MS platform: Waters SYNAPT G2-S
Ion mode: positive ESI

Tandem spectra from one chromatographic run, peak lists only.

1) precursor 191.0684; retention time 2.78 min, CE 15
62.9896	95
80.9804	30
101.0012	62
103.0208	62
104.0222	29
113.1239	37
117.0343	31
119.0129	36
123.0238	42
131.0108	41
133.0283	100
136.0290	31
136.0813	83
159.0419	35

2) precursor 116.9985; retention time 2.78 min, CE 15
111.9004	100

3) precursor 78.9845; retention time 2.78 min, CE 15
60.0406	100
60.0723	4

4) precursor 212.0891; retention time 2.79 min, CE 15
64.9357	63
96.0252	76
101.0863	100
106.9644	53
116.0942	63
116.1060	48
121.8348	46
124.0781	55
127.0066	49
138.9259	70
139.1076	57
150.9773	61
166.1001	60
181.1830	58

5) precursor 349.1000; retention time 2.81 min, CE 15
122.9542	44
138.9479	100
140.9635	37
156.9597	41
162.9837	66
164.9617	25
174.9730	29
176.9626	24
188.9996	22
190.9792	29
201.0000	21
219.0102	49
261.0511	81
289.0625	23

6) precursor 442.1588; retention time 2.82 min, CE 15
74.9208	30
83.0589	32
92.1189	26
127.0307	26
159.0446	100
171.8238	29
188.2211	39
199.9018	30
211.8007	40
214.1127	43
230.9447	38
263.7075	26
339.1448	28
386.4082	26

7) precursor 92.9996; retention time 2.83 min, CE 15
63.3934	100

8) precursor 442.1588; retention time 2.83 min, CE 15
86.0595	16
103.0210	14
112.0781	16
114.1017	16
123.0090	27
131.0148	14
159.0400	35
159.0445	100
260.9893	28
294.0385	14
389.8166	23
395.0532	18
403.9463	17
425.1104	30

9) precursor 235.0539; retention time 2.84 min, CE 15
98.8904	27
138.9483	100
140.9450	31
148.8696	22
148.9346	25
156.9577	31
157.9578	22
182.8002	24
184.8560	35
194.9716	31
202.8781	33
215.2146	27
219.0889	23
235.0538	41

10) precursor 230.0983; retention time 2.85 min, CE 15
78.9843	100
106.0465	37
111.0890	61
115.0195	35
120.0801	87
125.0676	36
129.0325	64
133.0263	68
143.0488	35
159.0453	56
159.0497	35
160.0429	39
197.0763	42
210.7744	51

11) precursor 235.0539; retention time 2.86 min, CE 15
71.0629	8
104.0261	9
122.9571	13
135.0063	8
138.9474	100
139.9477	11
146.9522	12
152.1154	8
156.9597	21
164.9616	25
164.9663	11
194.9692	10
194.9760	16
235.0523	22

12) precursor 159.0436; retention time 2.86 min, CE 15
61.0114	14
62.9907	100
87.0287	43
97.0109	53
101.0056	22
103.0188	25
111.0280	23
113.0035	74
115.0210	33
119.0145	18
128.0202	26
131.0148	27
141.0355	15
159.0447	50

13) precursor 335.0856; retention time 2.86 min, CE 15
78.9846	11
122.9536	31
138.9483	100
139.9479	11
140.9661	13
156.9587	34
159.0419	19
162.9844	31
164.9644	19
190.9775	28
200.9986	29
202.9822	10
219.0082	48
261.0537	50

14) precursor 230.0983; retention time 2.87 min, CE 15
97.0754	32
113.1071	31
114.0327	43
117.9968	29
122.9539	80
126.0772	80
129.0361	36
131.0149	65
135.0091	32
138.9867	100
139.9832	29
159.0440	78
183.0186	46
213.0174	29

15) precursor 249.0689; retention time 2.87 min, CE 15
79.0915	78
84.8812	68
91.8677	46
92.8611	46
116.0369	52
122.9542	78
129.0361	52
138.9491	100
179.9312	58
182.8567	46
208.9825	48
213.0734	54
235.7488	59
249.0673	57

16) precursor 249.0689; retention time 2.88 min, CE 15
84.0568	13
121.8739	23
128.9617	24
138.9495	28
138.9843	17
141.0644	19
154.9773	13
166.0201	13
178.7921	14
190.9756	100
199.0708	16
224.2659	34
243.2791	16
249.0725	61

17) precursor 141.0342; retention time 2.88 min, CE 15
55.9789	77
58.9760	39
69.9996	50
72.8754	42
74.0569	44
102.0649	42
102.8662	65
112.9735	44
123.0592	41
130.0820	39
130.9673	53
135.1427	42
137.9205	100
138.1798	63

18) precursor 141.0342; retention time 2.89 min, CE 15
78.0418	14
93.0210	100
97.0118	8
134.0643	19

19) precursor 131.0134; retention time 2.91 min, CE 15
53.0162	44
55.9617	68
63.9081	48
67.0818	49
69.0852	43
78.9955	100
79.9167	64
87.8915	39
89.9648	53
94.9356	44
111.8980	43
115.8699	68
121.9546	41
129.0947	73

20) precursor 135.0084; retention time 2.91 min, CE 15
75.0845	100
80.8743	41
80.9840	64
126.9033	82
135.0100	64

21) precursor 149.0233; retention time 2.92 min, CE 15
78.9834	50
79.0023	90
108.0185	59
109.0747	71
119.0097	88
131.0124	100
149.0234	69

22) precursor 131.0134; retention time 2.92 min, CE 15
62.9920	100

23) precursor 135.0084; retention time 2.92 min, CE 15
78.9839	100
115.9927	79

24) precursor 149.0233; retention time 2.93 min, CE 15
77.0379	100
95.0598	34
149.0238	53

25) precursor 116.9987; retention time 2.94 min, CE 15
51.9795	28
52.9406	24
53.9190	36
54.0138	40
55.9354	32
56.9024	27
62.9528	100
77.8754	31
79.8985	25
81.1103	52
101.8814	26
109.9162	25
113.9070	25
114.1006	34

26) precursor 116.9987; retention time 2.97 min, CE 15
78.9848	100
116.9971	88

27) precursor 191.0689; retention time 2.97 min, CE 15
62.9921	33
78.0035	43
86.9881	45
101.0036	33
103.0170	30
103.0208	100
111.0257	31
113.0057	29
113.1056	46
117.0018	40
129.0339	28
133.0315	38
138.1002	27
153.0630	27

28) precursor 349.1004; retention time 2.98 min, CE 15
85.9946	17
104.9457	22
122.9535	59
138.9488	57
140.9424	17
140.9654	24
162.9865	37
164.9630	53
190.9776	33
200.9988	65
219.0080	100
221.0017	24
261.0508	43
261.0551	25

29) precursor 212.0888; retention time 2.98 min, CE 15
78.9843	67
88.0309	26
90.9353	27
110.1248	25
119.9756	100
130.1307	32
133.9446	27
138.9491	29
152.0332	24
164.9653	60
168.1342	26
183.0181	54
190.0334	26
194.1218	57

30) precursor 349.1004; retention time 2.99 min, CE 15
122.9545	52
138.9485	68
140.9642	18
156.9594	19
162.9840	34
164.9635	55
172.9687	10
180.9909	9
190.9769	28
200.9982	53
205.0287	11
219.0072	100
261.0538	68
262.0541	10

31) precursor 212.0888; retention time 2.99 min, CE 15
82.0532	22
97.0746	35
106.9436	29
120.9419	26
122.9540	100
122.9913	26
125.0931	39
126.1011	29
140.9647	62
152.9637	25
157.9550	36
166.1293	37
169.1415	44
194.0708	30

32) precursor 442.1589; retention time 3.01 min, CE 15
62.9924	21
68.8946	25
121.9948	25
129.0368	17
150.0973	17
159.0439	100
160.0388	13
160.0436	41
177.0547	27
305.3385	15
307.0326	23
327.9153	12
399.2206	28
406.4522	13

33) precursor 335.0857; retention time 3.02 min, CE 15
122.9542	45
138.9488	100
139.9487	11
140.9470	14
156.9575	16
159.0437	23
162.9845	23
164.9634	19
190.9778	16
194.9711	18
200.9982	15
202.9776	17
219.0077	53
261.0529	58

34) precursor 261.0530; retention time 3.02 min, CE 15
78.9836	36
104.9430	50
122.9552	64
134.9566	20
138.9511	36
143.0765	22
144.0965	21
146.9537	100
162.9821	73
166.9603	26
167.0246	23
189.0005	27
193.9767	27
244.1042	32

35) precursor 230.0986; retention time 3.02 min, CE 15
78.9830	52
87.0248	40
103.0192	66
108.9753	71
110.9515	45
112.0943	37
114.0036	57
126.0766	52
131.0128	100
138.9845	79
148.1069	40
171.0082	40
172.0305	44
215.0894	37

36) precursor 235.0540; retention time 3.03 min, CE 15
76.0544	13
124.9505	21
135.9920	16
136.9712	18
138.9484	100
156.9608	25
164.9616	16
166.0943	18
173.1225	21
191.0156	17
195.1768	16
197.0459	14
219.0067	17
235.0524	34

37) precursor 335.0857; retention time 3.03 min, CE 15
122.9545	33
138.9482	100
139.9478	16
146.9529	11
156.9583	31
159.0427	20
162.9836	42
164.9641	29
190.9782	22
194.9733	10
200.9987	21
219.0075	60
220.0112	16
261.0525	59

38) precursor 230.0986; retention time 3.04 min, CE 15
78.9848	33
107.0712	29
131.0139	88
132.0577	100
135.0097	33
137.0109	39
138.9774	42
138.9852	32
150.9854	36
159.0425	58
168.9951	43
169.9938	38
170.1239	42
204.1077	29

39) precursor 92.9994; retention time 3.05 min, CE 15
79.8876	100
82.2054	64

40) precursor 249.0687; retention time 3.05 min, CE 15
83.0607	33
106.0636	37
139.9478	56
140.9632	48
152.9630	37
169.9929	54
194.1134	37
196.0117	100
197.0016	33
198.0305	33

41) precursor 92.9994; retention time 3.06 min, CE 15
80.6769	100

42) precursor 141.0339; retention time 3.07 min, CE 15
55.0579	46
60.0251	63
60.9503	53
61.9660	33
69.9916	40
81.8991	100
85.9375	58
87.9604	35
88.0058	31
93.0963	40
111.8805	65
113.9814	34
117.9620	47
128.1728	34

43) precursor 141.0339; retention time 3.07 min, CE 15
62.9296	52
62.9904	61
88.0763	100
127.0174	94

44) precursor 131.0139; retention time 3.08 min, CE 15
57.9521	47
60.0095	100
62.0384	52
70.0985	44
70.9297	38
74.0606	36
77.9604	44
80.9666	41
88.9114	43
93.0405	55
121.8404	56
121.9385	58
123.8759	45
124.9863	38

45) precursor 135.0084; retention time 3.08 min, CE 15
62.9902	100
117.1389	77
129.0089	85

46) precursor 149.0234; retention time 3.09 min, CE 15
77.0092	94
79.2902	91
107.0334	100

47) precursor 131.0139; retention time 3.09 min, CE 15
69.7670	52
92.9992	100
104.9959	94
113.6083	83

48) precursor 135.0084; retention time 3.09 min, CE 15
75.4396	77
107.0129	73
125.1262	100

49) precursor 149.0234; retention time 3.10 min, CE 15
77.0064	100
92.9989	19
96.0682	46
107.0146	26
114.0035	33
121.0311	19
134.0018	50

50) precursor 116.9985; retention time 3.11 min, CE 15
50.9411	73
61.9735	69
67.9187	49
80.9451	55
80.9902	51
85.0595	72
89.8779	58
98.1206	70
99.8519	100
104.0355	76
107.9422	73
111.0787	61
113.8507	61
114.9201	50

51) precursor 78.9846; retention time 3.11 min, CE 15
55.9208	80
60.7328	78
63.9966	100

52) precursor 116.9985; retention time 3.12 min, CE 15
62.0782	54
87.8156	100

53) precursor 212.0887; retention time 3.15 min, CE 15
69.9551	21
89.0076	69
103.9659	54
114.1004	35
116.9987	100
123.0641	42
124.9551	46
126.0996	35
140.9681	32
141.9666	57
160.0467	25
160.9522	27
178.0540	35
199.0622	26

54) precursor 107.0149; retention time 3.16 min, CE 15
92.4364	100

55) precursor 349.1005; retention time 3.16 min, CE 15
78.9868	23
122.9539	87
138.9501	100
139.9495	40
140.9630	35
156.9595	23
162.9843	48
164.9658	54
190.9796	36
200.9982	81
219.0069	81
220.0135	20
261.0538	77
262.0547	31

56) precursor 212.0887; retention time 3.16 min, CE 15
78.9833	42
78.9865	30
79.9834	53
103.0175	26
122.9501	31
122.9550	29
124.0839	26
125.0897	37
126.1002	100
140.9688	37
150.9853	42
152.0666	32
154.1168	29
159.0418	62

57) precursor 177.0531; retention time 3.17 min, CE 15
62.9900	13
78.9855	100
87.0269	14
94.0037	13
103.0199	30
104.9999	16
107.0134	17
113.0060	19
115.0186	16
116.9971	36
133.0280	22
136.0132	34
159.0419	14
160.0492	11

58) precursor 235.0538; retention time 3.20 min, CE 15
65.9740	80
78.9863	20
88.9869	24
95.0577	20
109.0745	27
138.9471	100
140.9482	22
148.0063	28
163.0244	18
164.9664	26
166.0271	23
219.1341	21
221.1712	24
235.0531	65

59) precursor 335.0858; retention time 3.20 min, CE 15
78.9842	14
122.9533	28
138.9488	100
140.9647	12
146.9548	11
148.9687	11
156.9591	28
159.0443	21
162.9836	21
164.9642	25
190.9771	21
200.9978	25
219.0079	59
261.0526	50

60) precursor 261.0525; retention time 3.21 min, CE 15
91.0543	29
103.0210	31
122.9556	87
138.9488	66
146.9526	57
156.9593	27
162.9854	100
164.9640	34
183.9991	24
190.9746	27
200.9913	24
200.9968	29
209.0045	32
219.0103	26
